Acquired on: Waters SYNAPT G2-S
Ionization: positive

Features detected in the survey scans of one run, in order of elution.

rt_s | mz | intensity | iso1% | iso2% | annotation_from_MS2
51 | 780.151 | 2.0e3 | - | - |
71 | 721.504 | 6.1e5 | 45 | 10 |
71 | 663.452 | 5.7e5 | 43 | 9 |
71 | 327.078 | 8.7e4 | - | - |
71 | 701.407 | 7.4e4 | 43 | 17 |
71 | 311.257 | 5.4e3 | - | - |
75 | 430.243 | 1.5e5 | - | - |
75 | 285.221 | 1.9e4 | - | - |
75 | 263.237 | 1.3e4 | - | - |
75 | 399.248 | 1.1e4 | - | - |
75 | 267.210 | 9.5e3 | - | - |
75 | 401.340 | 6.1e3 | - | - |
75 | 145.102 | 5.6e3 | - | - |
75 | 109.101 | 4.9e3 | - | - |
75 | 175.148 | 4.9e3 | - | - |
75 | 173.132 | 4.2e3 | - | - |
75 | 133.102 | 3.8e3 | - | - |
75 | 121.102 | 3.7e3 | - | - |
75 | 159.117 | 3.5e3 | - | - |
75 | 197.132 | 3.4e3 | - | - |
75 | 118.065 | 3.3e3 | - | - |
75 | 135.081 | 3.2e3 | - | - |
75 | 131.086 | 3.0e3 | - | - |
75 | 187.148 | 2.6e3 | - | - |
79 | 417.260 | 2.3e5 | - | - |
79 | 385.273 | 1.5e5 | 23 | - |
79 | 119.086 | 2.8e4 | - | - |
79 | 329.208 | 2.6e4 | - | - |
79 | 133.086 | 2.3e4 | - | - |
79 | 195.122 | 2.3e4 | - | - |
79 | 519.327 | 2.2e4 | - | - |
79 | 239.148 | 2.2e4 | - | - |
79 | 357.260 | 2.1e4 | - | - |
79 | 288.289 | 1.7e4 | - | - |
79 | 374.237 | 1.7e4 | - | - |
79 | 177.112 | 1.4e4 | - | - |
79 | 283.174 | 1.3e4 | - | - |
79 | 635.411 | 1.3e4 | - | - |
79 | 655.379 | 1.0e4 | - | - |
79 | 665.421 | 6.8e3 | - | - |
79 | 133.065 | 5.9e3 | - | - |
79 | 479.275 | 4.2e3 | - | - |
79 | 105.070 | 3.5e3 | - | - |
83 | 572.435 | 4.5e5 | - | - |
83 | 704.513 | 1.6e5 | - | - |
83 | 651.406 | 1.9e4 | - | - |
83 | 753.474 | 1.6e4 | - | - |
83 | 533.364 | 1.1e4 | - | - |
83 | 327.201 | 5.1e3 | - | - |
83 | 371.226 | 2.6e3 | - | - |
88 | 748.538 | 5.1e4 | 38 | - |
88 | 681.487 | 2.1e4 | - | - |
88 | 165.048 | 7.2e3 | - | - |
88 | 489.318 | 6.4e3 | - | - |
92 | 780.509 | 2.0e4 | - | - |
95 | 844.522 | 3.1e5 | - | - |
95 | 835.600 | 2.9e5 | 34 | - |
95 | 575.501 | 1.7e4 | - | - |
95 | 255.065 | 1.5e4 | - | - |
95 | 843.510 | 1.2e4 | - | - |
95 | 832.530 | 8.4e3 | - | - |
100 | 806.567 | 5.1e6 | - | - | C46H80NO8P [M+H]+
100 | 782.567 | 3.4e6 | 45 | - |
100 | 780.551 | 1.0e6 | 46 | - |
100 | 820.525 | 9.9e4 | 47 | - |
100 | 794.565 | 2.9e4 | - | - |
100 | 802.535 | 2.7e4 | - | - |
100 | 818.508 | 2.1e4 | - | - |
100 | 840.620 | 8.2e3 | - | - |
100 | 415.036 | 2.0e3 | - | - |
104 | 758.567 | 5.7e6 | 47 | 28 | C42H81NO8P+
104 | 784.580 | 1.4e6 | 39 | - |
104 | 786.596 | 6.5e5 | 38 | 12 |
104 | 838.556 | 1.5e5 | 44 | - |
104 | 732.551 | 9.9e4 | - | - |
104 | 778.535 | 8.7e4 | - | - |
104 | 768.550 | 8.3e4 | - | - |
104 | 792.551 | 6.1e4 | 40 | - |
104 | 846.545 | 4.4e4 | 44 | - |
104 | 815.560 | 4.1e4 | - | - |
104 | 623.501 | 3.8e4 | - | - |
104 | 798.527 | 3.0e4 | - | - |
104 | 823.559 | 2.8e4 | - | - |
104 | 842.586 | 2.2e4 | - | - |
104 | 812.537 | 1.9e4 | - | - |
104 | 625.516 | 1.9e4 | - | - |
104 | 799.565 | 1.5e4 | - | - |
104 | 125.000 | 1.4e4 | - | - |
104 | 836.539 | 1.3e4 | 38 | - |
104 | 816.620 | 1.0e4 | 45 | - |
109 | 496.338 | 3.4e6 | - | - | LPC 16:0, C24H50NO7P [M+H]+
109 | 184.073 | 4.3e5 | 5 | - |
109 | 133.086 | 6.6e4 | - | - |
109 | 385.273 | 4.8e4 | 27 | - |
109 | 627.532 | 4.4e4 | 43 | - |
109 | 177.112 | 3.9e4 | - | - |
109 | 784.487 | 3.3e4 | - | - |
109 | 594.373 | 2.9e4 | - | - |
109 | 599.501 | 2.2e4 | 40 | - |
109 | 337.273 | 1.5e4 | - | - |
109 | 353.246 | 1.5e4 | - | - |
109 | 761.389 | 1.3e4 | - | - |
109 | 339.288 | 1.2e4 | - | - |
109 | 478.294 | 9.7e3 | - | - |
109 | 371.257 | 6.3e3 | - | - |
113 | 277.104 | 1.8e4 | - | - |
113 | 305.156 | 1.4e4 | - | - |
113 | 538.257 | 1.3e4 | - | - |
113 | 261.130 | 8.8e3 | - | - |
118 | 497.302 | 2.7e4 | - | - |
118 | 552.236 | 1.3e4 | - | - |
118 | 638.344 | 5.3e3 | - | - |
118 | 314.141 | 1.7e3 | - | - |
122 | 514.281 | 5.7e4 | 30 | - |
122 | 536.262 | 4.4e3 | - | - |
122 | 317.226 | 3.6e3 | - | - |
125 | 590.192 | 4.2e3 | 33 | - |
125 | 799.245 | 3.5e3 | - | - |
125 | 574.217 | 3.1e3 | - | - |
125 | 154.050 | 2.0e3 | - | - |
130 | 136.040 | 9.2e3 | - | - |
130 | 822.528 | 2.5e3 | - | - |
134 | 800.245 | 3.0e3 | 72 | - |
134 | 818.570 | 2.0e3 | - | - |
147 | 846.544 | 3.8e3 | - | - |
147 | 503.309 | 2.1e3 | - | - |
147 | 540.280 | 1.9e3 | - | - |
154 | 676.415 | 2.1e3 | - | - |
154 | 622.402 | 1.9e3 | - | - |
159 | 594.374 | 3.1e3 | 39 | - |
159 | 319.115 | 1.9e3 | - | - |
163 | 464.278 | 1.3e5 | 24 | 7 |
163 | 580.357 | 4.9e3 | 38 | - |
163 | 339.261 | 3.9e3 | - | - |
163 | 636.385 | 2.2e3 | - | - |
163 | 150.055 | 1.9e3 | - | - |
163 | 321.254 | 1.8e3 | - | - |
168 | 592.208 | 1.6e4 | - | - |
168 | 594.207 | 3.8e3 | 31 | - |
168 | 169.134 | 2.3e3 | - | - |
171 | 170.106 | 1.8e3 | - | - |
171 | 154.074 | 1.7e3 | - | - |
176 | 606.294 | 2.4e3 | - | - |
180 | 544.338 | 5.3e4 | 31 | - | C28H50NO7P [M+H]+
180 | 568.338 | 4.9e4 | 33 | 13 | LPC 22:6, C30H50NO7P [M+H]+
180 | 578.233 | 2.2e3 | - | - |
180 | 582.295 | 1.7e3 | - | - |
188 | 760.581 | 2.8e3 | - | - |
192 | 520.338 | 1.4e5 | 26 | - | LPC 18:2, C26H50NO7P [M+H]+
192 | 524.369 | 8.6e4 | 26 | 5 | LPC 18:0, C26H54NO7P [M+H]+
192 | 522.353 | 7.5e4 | 26 | - |
192 | 184.073 | 3.6e4 | 5 | - |
192 | 546.351 | 1.2e4 | 30 | - |
192 | 542.321 | 8.7e3 | 32 | - |
192 | 502.291 | 8.0e3 | 35 | - |
192 | 526.291 | 6.2e3 | 32 | 23 |
192 | 361.273 | 5.4e3 | 24 | - |
192 | 558.294 | 5.3e3 | 30 | - |
192 | 385.273 | 3.8e3 | 28 | - |
192 | 502.328 | 2.8e3 | 41 | - |
192 | 562.326 | 2.6e3 | 43 | - |
192 | 582.291 | 2.0e3 | - | - |
192 | 125.000 | 1.7e3 | - | - |
197 | 510.353 | 3.8e3 | 31 | - |
197 | 560.309 | 3.0e3 | 23 | - |
197 | 548.366 | 1.7e3 | - | - |
201 | 496.338 | 4.0e5 | 24 | 4 | LPC 16:0, C24H50NO7P [M+H]+
201 | 534.293 | 9.0e3 | 21 | 15 |
201 | 478.328 | 8.4e3 | 27 | - |
201 | 518.322 | 7.6e3 | 41 | - |
201 | 104.108 | 4.8e3 | - | - |
206 | 480.276 | 7.0e5 | 26 | 8 |
206 | 494.322 | 1.3e4 | 27 | - |
206 | 223.148 | 8.5e3 | - | - |
206 | 159.117 | 6.2e3 | - | - |
206 | 235.148 | 4.3e3 | 26 | - |
206 | 221.132 | 2.6e3 | - | - |
206 | 506.358 | 1.8e3 | - | - |
209 | 482.323 | 4.0e3 | 29 | - |
209 | 118.066 | 2.1e3 | - | - |
209 | 291.210 | 2.1e3 | - | - |
213 | 611.183 | 4.3e3 | - | - |
218 | 627.532 | 4.2e3 | 44 | 16 |
218 | 249.163 | 4.2e3 | - | - |
221 | 480.308 | 4.2e3 | 37 | - |
221 | 462.295 | 2.0e3 | - | - |
230 | 268.104 | 4.0e4 | 12 | - |
230 | 136.062 | 3.3e4 | 6 | - |
230 | 454.291 | 4.7e3 | 20 | - |
230 | 466.265 | 3.5e3 | 26 | - |
230 | 114.067 | 3.2e3 | - | - |
230 | 599.502 | 2.2e3 | - | - |
235 | 557.254 | 3.0e3 | - | - |
235 | 688.197 | 1.8e3 | - | - |
242 | 538.278 | 2.4e4 | 34 | 11 |
242 | 484.276 | 1.9e3 | - | - |
247 | 577.238 | 3.6e3 | 32 | - |
247 | 560.261 | 3.5e3 | 30 | - |
247 | 281.189 | 2.4e3 | 32 | - |
247 | 196.123 | 2.1e3 | - | - |
247 | 518.232 | 1.8e3 | - | - |
250 | 554.252 | 7.6e4 | 29 | 15 |
250 | 319.241 | 5.0e4 | 26 | 3 |
250 | 197.132 | 6.1e3 | 22 | - |
250 | 167.085 | 5.7e3 | - | - |
250 | 143.085 | 5.6e3 | - | - |
250 | 193.101 | 5.4e3 | - | - |
250 | 227.179 | 5.4e3 | 19 | - |
250 | 536.242 | 4.8e3 | 27 | - |
250 | 309.257 | 4.3e3 | - | - |
250 | 277.194 | 3.9e3 | - | - |
250 | 166.076 | 3.8e3 | - | - |
250 | 180.091 | 3.7e3 | - | - |
250 | 295.241 | 3.6e3 | 29 | - |
250 | 229.158 | 3.4e3 | - | - |
250 | 520.268 | 3.1e3 | - | - |
250 | 429.239 | 2.9e3 | - | - |
250 | 413.265 | 2.8e3 | 24 | - |
250 | 192.081 | 2.5e3 | - | - |
250 | 444.255 | 1.9e3 | 30 | - |
250 | 462.235 | 1.8e3 | - | - |
255 | 462.266 | 1.0e6 | 25 | - |
255 | 498.287 | 3.3e5 | 27 | 8 |
255 | 516.297 | 3.2e5 | 26 | 8 |
255 | 533.324 | 2.0e5 | 26 | 9 |
255 | 337.252 | 1.1e5 | 25 | - |
255 | 209.132 | 4.8e4 | 18 | - |
255 | 227.143 | 1.6e4 | 20 | - |
255 | 179.085 | 1.4e4 | - | - |
255 | 465.268 | 1.3e4 | - | - |
255 | 128.062 | 1.3e4 | - | - |
255 | 165.070 | 1.3e4 | - | - |
255 | 141.070 | 1.3e4 | - | - |
255 | 183.117 | 1.3e4 | 21 | - |
255 | 199.148 | 1.0e4 | 20 | - |
255 | 155.086 | 9.5e3 | - | - |
255 | 152.062 | 8.9e3 | - | - |
255 | 211.148 | 8.6e3 | 18 | - |
255 | 169.101 | 8.5e3 | - | - |
255 | 157.101 | 8.0e3 | 16 | - |
255 | 178.078 | 7.9e3 | - | - |
255 | 153.070 | 7.7e3 | - | - |
255 | 225.163 | 7.5e3 | 17 | - |
255 | 293.226 | 7.4e3 | 22 | - |
255 | 142.077 | 7.3e3 | - | - |
255 | 185.132 | 7.1e3 | - | - |
255 | 213.164 | 7.0e3 | 20 | - |
255 | 194.109 | 6.5e3 | - | - |
255 | 237.163 | 6.4e3 | 27 | - |
255 | 171.117 | 6.3e3 | 15 | - |
255 | 208.064 | 6.1e3 | 12 | - |
255 | 239.179 | 5.6e3 | 16 | - |
255 | 295.205 | 5.6e3 | 21 | - |
255 | 115.055 | 5.1e3 | - | - |
255 | 168.081 | 4.9e3 | - | - |
255 | 129.069 | 4.8e3 | - | - |
255 | 241.158 | 4.5e3 | - | - |
255 | 574.350 | 4.2e3 | - | - |
255 | 145.101 | 4.1e3 | - | - |
255 | 156.093 | 3.9e3 | - | - |
255 | 253.195 | 3.9e3 | - | - |
255 | 241.195 | 3.8e3 | 22 | - |
255 | 207.117 | 3.3e3 | - | - |
255 | 420.219 | 3.1e3 | 25 | - |
255 | 168.093 | 3.1e3 | - | - |
255 | 170.108 | 3.1e3 | - | - |
255 | 354.172 | 3.0e3 | 28 | - |
255 | 352.157 | 3.0e3 | 27 | - |
255 | 154.077 | 2.9e3 | - | - |
255 | 131.086 | 2.8e3 | - | - |
255 | 243.174 | 2.8e3 | - | - |
255 | 182.107 | 2.6e3 | - | - |
255 | 255.174 | 2.5e3 | - | - |
255 | 368.188 | 2.4e3 | 32 | - |
255 | 366.172 | 2.2e3 | 33 | - |
255 | 185.096 | 2.2e3 | - | - |
255 | 463.304 | 2.1e3 | - | - |
255 | 309.220 | 2.1e3 | 27 | - |
255 | 192.093 | 2.1e3 | - | - |
255 | 279.210 | 2.1e3 | - | - |
255 | 187.112 | 1.8e3 | - | - |
255 | 281.226 | 1.8e3 | - | - |
255 | 208.124 | 1.7e3 | - | - |
259 | 181.101 | 6.6e3 | - | - |
259 | 195.116 | 5.8e3 | - | - |
259 | 263.179 | 5.7e3 | 27 | - |
259 | 251.179 | 3.0e3 | - | - |
259 | 265.194 | 2.5e3 | - | - |
259 | 224.152 | 2.1e3 | - | - |
259 | 215.143 | 2.0e3 | - | - |
259 | 191.085 | 1.9e3 | - | - |
264 | 832.237 | 1.4e4 | - | - |
264 | 483.278 | 1.0e4 | 12 | - |
264 | 779.147 | 1.9e3 | 76 | - |
267 | 652.335 | 4.2e4 | 38 | 13 |
267 | 120.019 | 1.9e3 | - | - |
271 | 137.046 | 5.0e5 | 5 | 1 |
271 | 119.036 | 1.2e4 | 7 | - |
271 | 110.035 | 1.2e4 | 6 | - |
271 | 543.316 | 4.7e3 | 48 | - |
279 | 160.076 | 6.0e3 | - | - |
279 | 801.249 | 2.1e3 | - | - |
284 | 240.102 | 3.1e4 | 16 | - |
284 | 576.234 | 1.3e4 | - | - |
284 | 180.032 | 1.7e3 | - | - |
288 | 593.212 | 4.6e3 | - | - |
293 | 260.185 | 3.1e3 | 22 | - |
296 | 684.200 | 1.6e4 | - | - |
296 | 833.238 | 1.0e4 | - | - |
296 | 834.236 | 8.7e3 | - | - |
296 | 761.217 | 5.4e3 | 57 | 19 |
296 | 446.053 | 2.9e3 | - | - |
296 | 338.049 | 2.1e3 | - | - |
296 | 340.045 | 1.8e3 | - | - |
300 | 371.257 | 9.6e3 | 26 | - |
300 | 335.236 | 9.0e3 | 25 | - |
300 | 341.017 | 1.9e3 | 33 | - |
305 | 353.247 | 2.4e4 | 25 | - |
305 | 389.267 | 9.3e3 | 28 | - |
305 | 377.144 | 4.6e3 | 18 | - |
305 | 424.304 | 3.1e3 | 32 | - |
305 | 317.225 | 3.0e3 | 28 | - |
305 | 271.169 | 2.3e3 | - | - |
305 | 253.158 | 1.9e3 | - | - |
308 | 445.232 | 1.9e3 | - | - |
313 | 208.169 | 6.3e3 | - | - |
313 | 666.382 | 5.8e3 | 42 | - |
313 | 230.248 | 1.7e3 | - | - |
317 | 316.211 | 5.2e3 | 25 | - |
321 | 305.303 | 3.2e3 | - | - |
321 | 217.104 | 1.9e3 | - | - |
325 | 387.252 | 4.2e3 | 34 | - |
325 | 721.503 | 2.3e3 | 50 | - |
328 | 138.055 | 3.0e3 | - | - |
333 | 194.154 | 3.2e3 | 14 | - |
333 | 484.359 | 1.8e3 | - | - |
333 | 663.452 | 1.7e3 | - | - |
333 | 832.590 | 1.7e3 | 41 | - |
337 | 226.180 | 4.1e3 | - | - |
337 | 209.154 | 3.0e3 | - | - |
337 | 263.138 | 2.2e3 | - | - |
337 | 413.304 | 1.8e3 | - | - |
342 | 246.170 | 1.7e4 | - | - |
342 | 682.376 | 2.4e3 | 48 | - |
342 | 129.070 | 2.3e3 | - | - |
342 | 133.101 | 2.0e3 | - | - |
342 | 187.148 | 1.8e3 | - | - |
342 | 187.096 | 1.8e3 | - | - |
342 | 287.199 | 1.7e3 | - | - |
345 | 817.579 | 1.3e5 | 49 | 14 | C48H81O10+
345 | 834.605 | 1.3e5 | 49 | 13 | C48H84NO10+
345 | 213.164 | 9.4e3 | 19 | - |
345 | 239.179 | 8.4e3 | 22 | - |
345 | 128.062 | 6.1e3 | - | - |
345 | 496.361 | 5.9e3 | 35 | - |
345 | 247.170 | 5.9e3 | 18 | - |
345 | 799.569 | 5.6e3 | 52 | 20 |
345 | 227.180 | 5.5e3 | 19 | - |
345 | 634.465 | 4.7e3 | 46 | - |
345 | 141.070 | 4.4e3 | - | - |
345 | 273.184 | 4.1e3 | 19 | - |
345 | 255.210 | 4.0e3 | - | - |
345 | 241.195 | 4.0e3 | 26 | - |
345 | 261.184 | 3.5e3 | 22 | - |
345 | 197.132 | 3.3e3 | - | - |
345 | 131.086 | 3.3e3 | - | - |
345 | 143.085 | 3.2e3 | - | - |
345 | 115.055 | 3.1e3 | - | - |
345 | 254.202 | 3.0e3 | - | - |
345 | 142.077 | 2.9e3 | - | - |
345 | 237.163 | 2.8e3 | - | - |
345 | 173.132 | 2.5e3 | - | - |
345 | 313.215 | 2.4e3 | - | - |
345 | 671.422 | 2.4e3 | 45 | - |
345 | 116.071 | 2.2e3 | - | - |
345 | 152.062 | 2.0e3 | - | - |
345 | 201.163 | 1.9e3 | - | - |
345 | 156.092 | 1.7e3 | - | - |
350 | 355.262 | 5.6e5 | 23 | 3 |
350 | 373.273 | 2.4e5 | 22 | 3 |
350 | 426.320 | 9.2e4 | 26 | 4 | C24H44NO5+
350 | 447.249 | 6.2e4 | 25 | 10 |
350 | 839.560 | 3.2e4 | 48 | 14 |
350 | 431.275 | 3.1e4 | 25 | 5 |
350 | 467.346 | 2.1e4 | 29 | 7 |
350 | 391.283 | 1.9e4 | 22 | 4 |
350 | 637.440 | 8.6e3 | 36 | - |
350 | 229.155 | 8.2e3 | 19 | - |
350 | 199.148 | 8.2e3 | 18 | - |
350 | 159.117 | 7.5e3 | 15 | - |
350 | 145.102 | 5.9e3 | 13 | - |
350 | 245.153 | 5.7e3 | 12 | - |
350 | 185.132 | 5.1e3 | 16 | - |
350 | 183.117 | 4.3e3 | - | - |
350 | 157.101 | 4.3e3 | - | - |
350 | 171.117 | 3.9e3 | - | - |
350 | 211.148 | 3.6e3 | - | - |
350 | 259.169 | 3.5e3 | 25 | - |
350 | 155.086 | 3.0e3 | - | - |
350 | 505.207 | 2.9e3 | - | - |
